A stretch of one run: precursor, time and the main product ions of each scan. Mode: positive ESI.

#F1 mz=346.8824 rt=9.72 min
#1 328.8582 100

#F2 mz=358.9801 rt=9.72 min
#1 359.1067 100

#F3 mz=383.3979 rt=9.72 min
#1 46.0640 100
#2 46.0707 25
#3 182.0778 25

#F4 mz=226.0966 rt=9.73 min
#1 81.0670 100
#2 120.0493 100

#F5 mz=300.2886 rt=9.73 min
#1 45.0312 100

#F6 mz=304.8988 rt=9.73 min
#1 305.2446 100

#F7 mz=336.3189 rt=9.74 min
#1 45.0322 100

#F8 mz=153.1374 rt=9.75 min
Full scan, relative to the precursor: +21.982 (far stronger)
#1 95.0617 100
#2 96.0687 100
#3 124.0935 100

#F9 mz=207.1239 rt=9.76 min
#1 83.0565 100
#2 107.0569 50
#3 124.0763 50
#4 124.0873 100

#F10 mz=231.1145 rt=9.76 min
#1 213.0991 100

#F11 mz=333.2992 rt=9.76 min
#1 164.9210 100
#2 207.0259 100

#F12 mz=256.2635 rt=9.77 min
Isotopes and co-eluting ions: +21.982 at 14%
#1 43.0561 50
#2 57.0716 50
#3 69.0682 50
#4 74.0578 50
#5 81.0707 50
#6 88.0707 100
#7 89.0546 50
#8 89.0639 100
#9 95.0864 50
#10 102.0867 50

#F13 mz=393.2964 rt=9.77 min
#1 89.0573 100
#2 149.0278 100
#3 274.2601 100
#4 376.2476 100

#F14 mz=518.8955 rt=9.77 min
#1 300.9240 100
#2 422.9041 100
#3 500.8726 100

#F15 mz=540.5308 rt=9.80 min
#1 45.0340 33
#2 89.0652 67
#3 103.0330 33
#4 133.0760 33
#5 133.0858 100
#6 177.1175 67
#7 197.1917 67
#8 223.0676 33
#9 225.0595 67
#10 281.0386 67
#11 283.0469 33
#12 311.2791 33
#13 327.1985 100
#14 408.8570 33
#15 444.7693 33
#16 504.8209 33
#17 504.8967 33
#18 522.4285 33

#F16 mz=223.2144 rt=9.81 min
#1 88.0220 100
#2 88.0259 50
#3 137.1036 50
#4 190.9997 50
#5 207.0239 50

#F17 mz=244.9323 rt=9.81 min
#1 87.0478 100

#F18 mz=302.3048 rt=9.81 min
#1 302.2981 100

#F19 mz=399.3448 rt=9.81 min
#1 56.0476 3
#2 61.0089 5
#3 69.0344 5
#4 74.0554 5
#5 75.0297 3
#6 84.0404 3
#7 85.0275 3
#8 97.0311 40
#9 101.0571 3
#10 102.0512 31
#11 111.0393 3
#12 119.0291 3
#13 129.0527 3
#14 136.0591 92
#15 145.0272 5
#16 145.0391 5
#17 163.0370 3
#18 190.0725 3
#19 232.0766 5
#20 232.0958 5
#21 250.0913 100
#22 264.0820 5
#23 264.1048 3
#24 296.2983 5
#25 298.1055 10
#26 304.9131 5

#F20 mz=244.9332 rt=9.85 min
#1 57.0664 100
#2 87.0464 100
#3 95.0891 100
#4 97.0255 100
#5 107.0816 100
#6 156.0003 100
#7 227.1027 100

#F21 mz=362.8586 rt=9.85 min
#1 88.0193 100
#2 116.0583 100
#3 224.8825 100
#4 326.8657 100

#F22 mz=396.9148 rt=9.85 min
#1 59.0611 100

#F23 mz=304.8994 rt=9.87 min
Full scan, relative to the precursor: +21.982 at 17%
#1 57.0695 57
#2 69.0717 57
#3 88.0179 57
#4 107.0844 57
#5 111.1177 57
#6 116.0445 57
#7 185.0686 57
#8 187.1428 57
#9 226.0893 57
#10 244.9335 100
#11 246.9410 57
#12 262.9343 57

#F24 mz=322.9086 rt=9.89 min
#1 59.0589 36
#2 62.9805 64
#3 93.0732 64
#4 97.9898 36
#5 120.0814 36
#6 244.9379 36
#7 266.0126 36
#8 304.8417 36
#9 304.8883 100
#10 304.9079 64

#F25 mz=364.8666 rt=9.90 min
#1 88.0206 100
#2 88.9698 33
#3 89.0586 67
#4 244.9204 33
#5 305.8928 33
#6 328.9419 67

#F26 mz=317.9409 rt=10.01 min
#1 46.0620 29
#2 57.0716 50
#3 61.0264 29
#4 74.0602 29
#5 88.0733 50
#6 114.0670 29
#7 121.0473 29
#8 256.2531 50
#9 256.2711 79
#10 270.2648 50
#11 270.2833 100
#12 282.2647 29
#13 300.2319 29
#14 300.3026 50

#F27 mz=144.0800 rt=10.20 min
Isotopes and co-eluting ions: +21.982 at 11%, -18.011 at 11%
#1 43.0165 100
#2 43.0506 57
#3 44.0241 100
#4 44.0474 57
#5 55.0537 100
#6 56.0486 57
#7 72.0449 57
#8 77.0379 57
#9 79.0539 57
#10 84.0429 57
#11 98.0942 57
#12 103.0501 100
#13 115.0491 100
#14 115.0612 57
#15 128.0473 100
#16 129.0510 57

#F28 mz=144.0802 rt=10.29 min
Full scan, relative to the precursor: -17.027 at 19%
#1 41.0406 64
#2 42.0332 36
#3 43.0201 64
#4 53.0372 36
#5 56.0465 36
#6 57.0302 36
#7 57.0673 36
#8 60.0435 36
#9 67.0510 36
#10 70.0620 64
#11 71.0653 36
#12 77.0353 64
#13 79.0563 36
#14 83.0384 64
#15 85.0247 36
#16 85.0636 36
#17 91.0494 36
#18 98.0593 36
#19 103.0215 36
#20 103.0514 64
#21 115.0535 100
#22 115.0596 64
#23 117.0594 36
#24 117.0685 36
#25 128.0488 100
#26 129.0557 64
#27 142.0622 64

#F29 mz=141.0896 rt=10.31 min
#1 41.0362 29
#2 42.0323 29
#3 43.0156 100
#4 43.0552 29
#5 55.0214 29
#6 55.0516 29
#7 57.0334 29
#8 67.0488 29
#9 67.0546 50
#10 71.0098 29
#11 79.0514 29
#12 81.0390 29
#13 81.0669 29
#14 83.0821 50
#15 84.0429 29
#16 95.0220 29
#17 95.0658 50
#18 95.0877 50
#19 97.0725 29
#20 98.0566 29
#21 109.0419 50
#22 124.0371 29

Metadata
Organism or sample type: Homo sapiens
Instrument: ABI Sciex 6600 TripleTOF
Study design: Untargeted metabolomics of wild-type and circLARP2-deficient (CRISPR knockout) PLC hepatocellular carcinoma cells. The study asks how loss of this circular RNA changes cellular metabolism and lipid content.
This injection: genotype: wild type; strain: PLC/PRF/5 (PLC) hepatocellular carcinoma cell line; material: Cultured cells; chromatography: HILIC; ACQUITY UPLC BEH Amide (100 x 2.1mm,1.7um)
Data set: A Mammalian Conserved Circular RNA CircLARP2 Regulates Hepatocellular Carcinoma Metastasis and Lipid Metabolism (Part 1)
